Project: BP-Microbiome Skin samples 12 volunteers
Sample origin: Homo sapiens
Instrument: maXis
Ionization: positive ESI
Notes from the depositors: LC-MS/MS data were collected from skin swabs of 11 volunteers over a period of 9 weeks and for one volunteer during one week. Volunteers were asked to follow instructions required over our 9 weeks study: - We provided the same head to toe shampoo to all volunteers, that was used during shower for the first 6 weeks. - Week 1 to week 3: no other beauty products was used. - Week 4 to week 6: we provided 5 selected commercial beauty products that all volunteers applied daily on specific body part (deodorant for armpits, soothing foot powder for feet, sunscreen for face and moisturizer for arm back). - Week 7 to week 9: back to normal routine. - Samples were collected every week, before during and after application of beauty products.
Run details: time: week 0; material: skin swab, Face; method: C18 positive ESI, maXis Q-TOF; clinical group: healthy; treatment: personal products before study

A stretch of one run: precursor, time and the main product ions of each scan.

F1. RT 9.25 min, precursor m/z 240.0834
peak_mz	87.0398	112.0745	158.0782	159.0850	172.0991	173.1027	224.0878	225.1425	225.9844	240.0829
intensity	0.17	0.18	0.37	0.17	0.77	0.20	0.14	0.14	0.21	1.00

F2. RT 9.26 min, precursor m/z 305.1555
peak_mz	107.9689	113.0578	165.9309	218.0464	246.1510	247.9664	285.2729	287.1225	303.1555	305.1552
intensity	0.19	0.51	0.20	0.25	0.25	0.13	0.21	0.20	0.25	1.00

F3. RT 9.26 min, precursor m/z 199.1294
peak_mz	80.9487	82.9444	114.0594	116.0724	139.1197	171.0998	172.0945	181.9675	199.1289
intensity	0.24	0.21	0.32	0.20	0.30	0.21	0.27	0.25	1.00

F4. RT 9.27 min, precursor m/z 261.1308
peak_mz	90.9786	148.9381	156.9398	170.0145	172.0997	180.9552	209.1591	243.0915	245.1321	261.1290
intensity	0.13	0.13	0.08	0.08	0.08	0.13	0.12	0.10	0.09	1.00

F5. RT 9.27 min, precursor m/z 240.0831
peak_mz	90.9749	142.1585	157.9775	158.0797	172.0959	173.1003	177.1169	183.0766	223.1691	225.1245
intensity	0.22	0.18	0.23	0.58	1.00	0.24	0.20	0.18	0.18	0.21

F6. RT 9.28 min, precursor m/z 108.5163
peak_mz	99.5527	108.5191
intensity	1.00	0.50

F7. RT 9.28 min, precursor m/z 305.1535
peak_mz	82.9462	121.0485	186.1016	220.1296	220.9592	245.1290	249.1354	289.1370	301.1478	303.2005
intensity	0.72	0.79	1.00	0.72	0.85	0.67	0.97	0.68	0.72	0.69

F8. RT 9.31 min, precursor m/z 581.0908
peak_mz	115.1101	117.0906	173.1511	175.1309	186.1196	214.1522	233.1752	272.1973	301.2180	547.4096
intensity	0.37	1.00	0.45	0.63	0.26	0.40	0.35	0.49	0.41	0.24

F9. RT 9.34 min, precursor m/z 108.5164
peak_mz	94.0591	100.5114	108.5150
intensity	0.81	0.93	1.00

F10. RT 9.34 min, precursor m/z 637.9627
peak_mz	115.1090	117.0916	173.1513	174.1558	214.1495	226.9508	233.1751	302.2253	410.8503	637.9657
intensity	0.99	0.81	0.58	0.46	0.51	0.50	0.50	0.35	0.35	1.00

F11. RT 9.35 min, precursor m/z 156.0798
peak_mz	115.9654	133.9746	138.9065	156.0800
intensity	0.24	0.26	0.27	1.00

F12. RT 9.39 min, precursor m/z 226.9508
peak_mz	90.9751	107.9670	117.9800	126.9679	134.9636	142.0023	158.9600	161.9680	209.1134	213.0994
intensity	1.00	0.36	0.29	0.28	0.28	0.29	0.90	0.36	0.28	0.40
